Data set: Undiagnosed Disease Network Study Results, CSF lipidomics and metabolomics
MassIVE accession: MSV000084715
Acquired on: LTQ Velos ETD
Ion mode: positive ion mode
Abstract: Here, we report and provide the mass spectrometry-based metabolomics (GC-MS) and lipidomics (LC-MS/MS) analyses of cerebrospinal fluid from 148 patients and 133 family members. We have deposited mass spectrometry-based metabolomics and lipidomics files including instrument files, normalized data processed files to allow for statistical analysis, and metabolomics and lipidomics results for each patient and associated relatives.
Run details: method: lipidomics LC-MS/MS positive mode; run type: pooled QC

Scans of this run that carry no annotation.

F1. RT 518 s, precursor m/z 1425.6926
Product m/z	Relative intensity
724.407	100
725.397	68
723.404	66

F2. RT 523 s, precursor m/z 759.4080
Product m/z	Relative intensity
401.208	100
245.093	19
701.359	14
241.062	10

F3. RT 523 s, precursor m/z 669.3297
Product m/z	Relative intensity
369.183	100
613.270	77
557.208	49
313.120	34
669.333	34
614.274	25
181.026	23
370.186	19
283.110	14
558.211	13
245.094	10
314.124	5
501.145	4

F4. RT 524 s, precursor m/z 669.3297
Product m/z	Relative intensity
613.335	100
614.038	74
558.327	45
370.174	19

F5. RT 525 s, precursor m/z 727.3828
Product m/z	Relative intensity
671.123	100
669.286	90
427.149	47
371.145	4

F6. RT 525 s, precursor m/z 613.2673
Product m/z	Relative intensity
313.120	100
557.206	83
613.269	36
369.182	28
283.109	13
245.094	9
501.144	9
181.026	7
227.047	5
189.031	5

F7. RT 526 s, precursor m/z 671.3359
Product m/z	Relative intensity
614.272	100
370.186	98
615.275	87
369.182	70
558.210	57
671.338	49
559.212	40
371.188	38
313.120	27
181.026	25
314.123	25
557.207	15
283.109	12
613.267	11

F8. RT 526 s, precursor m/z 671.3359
Product m/z	Relative intensity
614.774	100
614.070	79
370.730	14
558.436	14
557.532	5
613.384	5
559.388	4

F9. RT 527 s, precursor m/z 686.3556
Product m/z	Relative intensity
669.324	100
630.456	6

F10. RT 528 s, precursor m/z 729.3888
Product m/z	Relative intensity
670.304	100
669.337	51
672.283	11
614.414	10
671.402	9
613.242	7
711.609	6
673.297	6
712.604	5

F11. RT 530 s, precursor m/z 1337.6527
Product m/z	Relative intensity
669.299	100
613.231	42
557.158	11

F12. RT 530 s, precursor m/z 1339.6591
Product m/z	Relative intensity
670.370	100
669.357	66
671.326	49
613.241	34
614.274	33
615.260	18
558.189	7
557.271	7

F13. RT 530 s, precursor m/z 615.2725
Product m/z	Relative intensity
559.211	100
314.123	89
313.120	72
315.125	71
615.275	42
371.188	31
370.185	30
558.209	27
181.026	18
369.182	17
284.112	13
283.109	11
503.149	11
189.031	10

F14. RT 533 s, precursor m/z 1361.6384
Product m/z	Relative intensity
692.371	100
691.386	60
693.321	59

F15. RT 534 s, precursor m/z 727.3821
Product m/z	Relative intensity
669.418	100
629.566	26
498.395	24
671.162	12
264.898	11
613.329	7
432.162	7

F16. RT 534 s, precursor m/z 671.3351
Product m/z	Relative intensity
615.275	100
370.185	89
614.272	78
369.182	63
671.338	57
558.209	48
371.188	45
559.211	45
313.119	25
181.026	24
314.123	23
283.109	11
557.207	11
315.125	10

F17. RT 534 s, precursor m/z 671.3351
Product m/z	Relative intensity
614.359	100
615.254	88
613.434	13
370.233	7
558.258	7
369.225	5
559.258	5

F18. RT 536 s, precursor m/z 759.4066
Product m/z	Relative intensity
227.068	100
401.208	88
575.349	77
701.356	32
363.171	24
127.015	19
245.093	19
419.235	18
197.057	14
691.313	11
241.062	9
184.073	8
415.205	6
185.982	5

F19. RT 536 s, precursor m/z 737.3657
Product m/z	Relative intensity
613.268	100
669.330	56
369.182	52
557.206	41
546.257	25
313.119	16
547.260	7
283.108	5
181.026	5

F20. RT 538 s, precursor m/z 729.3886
Product m/z	Relative intensity
670.394	100
669.449	32
671.417	30
613.422	10
614.359	9
711.622	7

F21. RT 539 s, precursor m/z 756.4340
Product m/z	Relative intensity
669.454	100
713.612	17
613.330	14
708.036	9
670.437	7
737.835	6
738.623	6
748.082	5
697.600	5
696.774	4

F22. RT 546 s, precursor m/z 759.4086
Product m/z	Relative intensity
401.208	100
245.093	17
701.358	12
241.062	11
419.175	5

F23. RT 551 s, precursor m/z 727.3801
Product m/z	Relative intensity
369.218	100
385.213	81
669.371	63
245.093	19
229.099	17
613.263	7
301.157	6
239.084	5
283.146	4
339.208	4

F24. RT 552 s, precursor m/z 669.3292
Product m/z	Relative intensity
613.271	100
369.199	33
385.157	20
557.172	6

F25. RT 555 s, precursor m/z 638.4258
Product m/z	Relative intensity
582.284	100
354.191	76
353.187	64
526.223	27
165.031	21
581.281	14
297.124	11
525.219	10
298.128	8
241.062	8
582.202	4

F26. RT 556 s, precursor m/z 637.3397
Product m/z	Relative intensity
637.341	100
581.282	50
353.187	31
525.220	7
297.125	2

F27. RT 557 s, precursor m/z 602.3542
Product m/z	Relative intensity
602.352	100
384.184	41
165.971	16
585.550	3
219.192	3

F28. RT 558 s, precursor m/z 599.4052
Product m/z	Relative intensity
220.177	100
219.174	85
221.181	39
133.085	5

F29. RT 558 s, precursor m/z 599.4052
Product m/z	Relative intensity
220.153	100
219.170	93
221.139	42
582.372	35
581.671	20
580.917	8
526.310	7
525.473	5

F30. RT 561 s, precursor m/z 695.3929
Product m/z	Relative intensity
637.340	100
184.073	34
581.278	30
695.389	15
353.187	13

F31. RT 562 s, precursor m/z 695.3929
Product m/z	Relative intensity
637.359	100

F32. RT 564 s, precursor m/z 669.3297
Product m/z	Relative intensity
195.042	100
557.206	48
613.268	48
363.172	15
369.187	14
669.330	13
385.213	7
165.031	7
307.109	5
501.143	4

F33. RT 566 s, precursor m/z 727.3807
Product m/z	Relative intensity
369.217	100
385.213	77
669.328	38
669.370	38
613.267	36
245.093	22
477.180	19
229.098	17
184.073	15
195.040	10
289.022	8
557.203	7
313.116	7
478.179	6

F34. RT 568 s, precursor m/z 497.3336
Product m/z	Relative intensity
497.327	100
480.365	39
479.231	19
437.332	19
441.120	11
439.184	10
413.025	9
440.099	8
461.051	7
241.225	7
436.483	6
453.302	6
438.484	6
412.263	6

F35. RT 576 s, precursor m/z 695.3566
Product m/z	Relative intensity
184.082	100
677.508	61
637.423	46
659.503	36
457.330	23
636.743	20
553.735	17
686.898	16
665.238	13
635.357	11
678.630	11
658.724	10
185.179	10
560.336	10

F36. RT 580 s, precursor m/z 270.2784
Product m/z	Relative intensity
228.284	100
252.249	35
253.258	16
211.092	4

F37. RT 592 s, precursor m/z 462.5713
Product m/z	Relative intensity
445.508	100
144.982	77
430.483	62
143.066	32
444.768	16
407.052	6

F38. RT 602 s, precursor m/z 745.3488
Product m/z	Relative intensity
687.228	100
727.478	25
728.503	15
689.289	14
184.101	5

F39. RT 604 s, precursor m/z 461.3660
Product m/z	Relative intensity
205.105	100
206.111	99
163.117	68
223.138	67
401.346	22
162.111	20
191.112	9
400.340	6
204.099	6
164.101	5
136.106	5
163.095	4
192.096	4

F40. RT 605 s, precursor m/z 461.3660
Product m/z	Relative intensity
223.154	100
429.366	74
428.424	26
205.157	22
401.346	20
206.125	18
443.360	17
442.389	12
400.342	7

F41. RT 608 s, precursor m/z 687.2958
Product m/z	Relative intensity
631.234	100
575.172	88
387.148	78
331.086	31
198.992	27
687.297	20
519.109	18

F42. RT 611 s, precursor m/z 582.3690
Product m/z	Relative intensity
431.279	100
526.314	86
375.173	56
487.283	51
470.263	12
430.671	6

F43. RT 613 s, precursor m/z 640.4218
Product m/z	Relative intensity
582.369	100
96.080	72
431.234	12
375.172	7
487.296	6

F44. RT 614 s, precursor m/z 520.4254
Product m/z	Relative intensity
503.417	100
502.655	71
461.305	26
462.268	18
460.122	17
463.238	9
484.018	8
485.283	7
482.097	5
504.439	5
185.914	4
511.359	4
377.149	4
402.917	4

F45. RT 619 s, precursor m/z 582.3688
Product m/z	Relative intensity
431.231	100
526.302	87
375.173	59
487.293	54
470.168	13

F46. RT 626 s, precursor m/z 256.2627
Product m/z	Relative intensity
214.133	100
238.259	73
221.172	49
239.111	41
215.044	33
196.940	23
130.071	20
137.048	17
158.927	17
239.761	17
203.140	16
210.169	15
219.979	14
144.132	11

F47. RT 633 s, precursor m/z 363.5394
Product m/z	Relative intensity
90.126	100
349.339	20
178.167	17
125.056	16
154.907	15
215.811	14
128.055	14

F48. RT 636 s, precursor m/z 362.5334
Product m/z	Relative intensity
306.125	100
212.079	53
211.076	49
90.126	42
250.064	21
269.951	18
345.379	18
345.404	18
179.854	17
224.912	15
108.885	15
202.106	14
237.937	14
345.428	14

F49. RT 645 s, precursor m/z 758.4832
Product m/z	Relative intensity
726.420	100
725.444	44
702.358	39
741.653	33
727.473	27
701.372	24
505.370	22
703.457	12
457.132	9
458.277	8
699.411	8
700.479	8
670.345	7
374.269	6

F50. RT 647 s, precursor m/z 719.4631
Product m/z	Relative intensity
607.237	100
191.143	33
663.299	27
192.146	26
551.174	12
193.149	5
135.080	4

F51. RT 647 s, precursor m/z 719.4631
Product m/z	Relative intensity
702.334	100
663.289	92
646.369	19
607.209	9
645.474	6

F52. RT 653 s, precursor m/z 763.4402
Product m/z	Relative intensity
763.435	100
495.190	23
439.131	11
761.928	9
579.380	9
137.154	9
465.810	8
648.096	7
270.992	7
223.978	7
702.483	7
422.835	7
242.014	7
95.982	6

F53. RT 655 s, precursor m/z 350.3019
Product m/z	Relative intensity
171.091	100
218.140	74
144.108	5
332.282	4
143.088	4

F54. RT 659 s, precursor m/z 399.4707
Product m/z	Relative intensity
299.145	100
399.471	28
381.274	22
199.115	15
115.072	12
382.318	12
255.170	10
300.302	9
353.384	8
296.357	8
357.337	6
341.399	5
359.366	5
273.278	4

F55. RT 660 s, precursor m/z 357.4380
Product m/z	Relative intensity
357.439	100
356.433	12
357.146	5
356.292	3
357.302	2
356.351	1
357.349	1
357.272	1
357.395	1
357.368	1
357.329	1

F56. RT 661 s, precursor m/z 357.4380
Product m/z	Relative intensity
311.323	100
310.373	59
339.359	24
265.240	14
255.240	5
348.106	4

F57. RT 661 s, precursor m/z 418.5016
Product m/z	Relative intensity
358.445	100
376.455	19
377.458	5

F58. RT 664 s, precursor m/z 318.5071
Product m/z	Relative intensity
111.123	100
299.319	11
222.258	11
108.100	9
135.109	9
140.153	7
149.185	6
162.854	5
177.116	5
174.220	5
102.121	4

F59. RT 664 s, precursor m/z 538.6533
Product m/z	Relative intensity
206.155	100
146.111	54
132.096	43
132.118	26
238.181	12
131.112	4

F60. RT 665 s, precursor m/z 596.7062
Product m/z	Relative intensity
538.618	100
537.638	13
579.321	6
578.324	5
474.325	4

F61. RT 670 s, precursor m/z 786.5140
Product m/z	Relative intensity
435.250	100
120.966	54
374.206	36
413.267	34
254.247	25
533.229	25
487.218	23
243.017	7
184.073	6
636.316	6
409.115	5
574.250	5
478.477	5
235.129	5

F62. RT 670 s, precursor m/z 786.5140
Product m/z	Relative intensity
533.200	100
374.213	23
728.572	11
769.630	7
435.318	6

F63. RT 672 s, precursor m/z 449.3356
Product m/z	Relative intensity
431.272	100
449.332	85
131.003	32
389.263	26
391.293	25
291.208	21
290.121	19
141.116	17
432.229	17
142.143	17
393.203	16
401.483	16
408.228	15
407.389	15

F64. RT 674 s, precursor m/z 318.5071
Product m/z	Relative intensity
95.098	100
191.230	30
96.006	10
109.097	9
124.133	9
300.356	8
158.185	7
267.198	6
108.089	5
165.210	5
125.168	5
262.096	5
121.097	4

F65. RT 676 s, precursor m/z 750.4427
Product m/z	Relative intensity
750.451	100
532.232	69
314.053	27
533.240	10
370.126	10
588.312	5

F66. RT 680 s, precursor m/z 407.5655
Product m/z	Relative intensity
107.092	100

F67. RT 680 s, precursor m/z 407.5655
Product m/z	Relative intensity
88.088	100
107.136	35
295.077	19
389.478	16
277.051	6

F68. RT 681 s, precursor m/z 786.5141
Product m/z	Relative intensity
786.508	100
730.503	38
728.648	28
568.424	21
533.343	19
701.251	11
768.850	11
629.630	11
729.420	10
503.381	8
769.706	7
502.416	7
702.118	7
311.299	7

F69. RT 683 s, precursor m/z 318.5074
Product m/z	Relative intensity
111.141	100
127.142	54
79.090	15
276.302	9
135.107	9
124.126	8
265.227	6
133.058	5
147.140	5

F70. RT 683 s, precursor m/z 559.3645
Product m/z	Relative intensity
541.410	100
503.191	60
542.390	41
474.308	33
499.064	32
501.196	26
447.274	23
550.162	18
443.130	14
523.391	13
500.584	13
540.488	13
502.135	11
515.390	10

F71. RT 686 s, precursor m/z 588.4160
Product m/z	Relative intensity
571.372	100
501.370	55
503.247	54
528.280	49
570.474	46
530.061	29
553.388	28
527.547	24
270.111	23
506.505	22
529.164	18
531.358	18
502.210	18
579.141	17

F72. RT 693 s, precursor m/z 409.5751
Product m/z	Relative intensity
109.117	100
376.652	45
108.128	8

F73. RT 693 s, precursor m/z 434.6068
Product m/z	Relative intensity
134.133	100

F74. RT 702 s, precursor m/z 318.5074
Product m/z	Relative intensity
111.142	100
159.203	25
301.202	19
276.320	17
172.197	14
263.202	13
300.220	12
144.160	12
290.293	10
106.044	10
121.159	7
287.885	6
126.088	6

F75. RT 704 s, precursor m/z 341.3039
Product m/z	Relative intensity
285.278	100
267.243	47
95.105	37
97.117	36
109.111	27
81.105	25
123.105	24
111.102	20
137.108	16
83.112	14
249.241	13
151.196	8
125.111	6
165.152	5

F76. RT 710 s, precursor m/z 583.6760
Product m/z	Relative intensity
525.519	100
219.079	28
551.701	27
566.449	26
498.362	23
499.293	19
524.448	19
575.178	17
547.413	16
493.544	14
560.747	13
523.224	11
565.245	11
235.918	10

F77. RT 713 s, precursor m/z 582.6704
Product m/z	Relative intensity
524.578	100
565.575	77
526.255	48
522.343	46
523.519	43
525.251	39
547.409	39
564.261	37
421.436	22
538.448	19
497.019	19
337.312	14
536.231	13
497.956	13

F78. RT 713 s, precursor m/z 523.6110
Product m/z	Relative intensity
206.111	100
205.105	76
164.123	62
224.144	58
163.117	46
223.139	21
207.118	18
505.602	16
204.098	14
523.618	9
504.599	8
133.084	6
191.090	5
196.903	4

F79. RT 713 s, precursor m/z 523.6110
Product m/z	Relative intensity
491.549	100
224.107	43
505.570	23
223.130	21
206.097	18
504.594	18
205.117	16
164.123	4
207.089	4

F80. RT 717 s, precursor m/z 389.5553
Product m/z	Relative intensity
89.099	100

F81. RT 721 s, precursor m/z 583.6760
Product m/z	Relative intensity
219.188	100
358.284	99
525.718	60
524.872	55
566.369	44
499.247	42
552.274	40
565.421	38
547.314	32
248.818	26
493.564	25
498.243	25
282.975	24
449.082	24

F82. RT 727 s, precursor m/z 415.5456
Product m/z	Relative intensity
115.051	100

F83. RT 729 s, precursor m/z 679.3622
Product m/z	Relative intensity
662.532	100
661.588	59
594.368	32
619.446	24
621.113	20
660.848	15
643.445	12
353.296	9
657.850	9
621.954	8
623.340	8
618.630	7
615.358	6
361.276	6

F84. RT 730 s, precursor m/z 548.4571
Product m/z	Relative intensity
490.324	100
530.376	50
531.319	41
489.362	41
488.073	24
512.191	22
491.347	21
463.094	20
237.224	17
539.976	16
529.321	12
275.184	10
464.035	10
476.358	10

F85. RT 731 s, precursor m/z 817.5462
Product m/z	Relative intensity
632.315	100
576.227	82
688.279	24
631.690	17
219.133	10

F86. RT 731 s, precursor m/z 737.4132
Product m/z	Relative intensity
437.266	100
311.258	92
611.407	90
227.068	64
401.209	49
245.094	42
127.015	42
281.247	26
189.031	11
197.057	6
301.156	5
241.063	5

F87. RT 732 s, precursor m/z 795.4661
Product m/z	Relative intensity
437.266	100
611.406	97
311.258	46
227.068	28
401.208	25
127.015	16
281.247	13
245.093	13
527.219	7

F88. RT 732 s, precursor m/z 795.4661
Product m/z	Relative intensity
737.400	100
611.428	19
437.233	15

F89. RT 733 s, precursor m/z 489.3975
Product m/z	Relative intensity
205.105	100
206.111	92
163.117	64
223.138	47
162.110	20
429.377	13
191.112	7
204.099	6
163.095	6
164.101	6
136.106	4

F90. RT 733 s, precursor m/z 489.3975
Product m/z	Relative intensity
223.151	100
457.379	75
456.447	31
205.144	27
429.409	22
206.118	22
471.422	17
470.409	13
428.435	9
222.194	8
163.136	5

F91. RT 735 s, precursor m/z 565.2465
Product m/z	Relative intensity
509.179	100
335.173	21
271.181	12
453.076	7
279.127	6
241.235	4
215.110	4
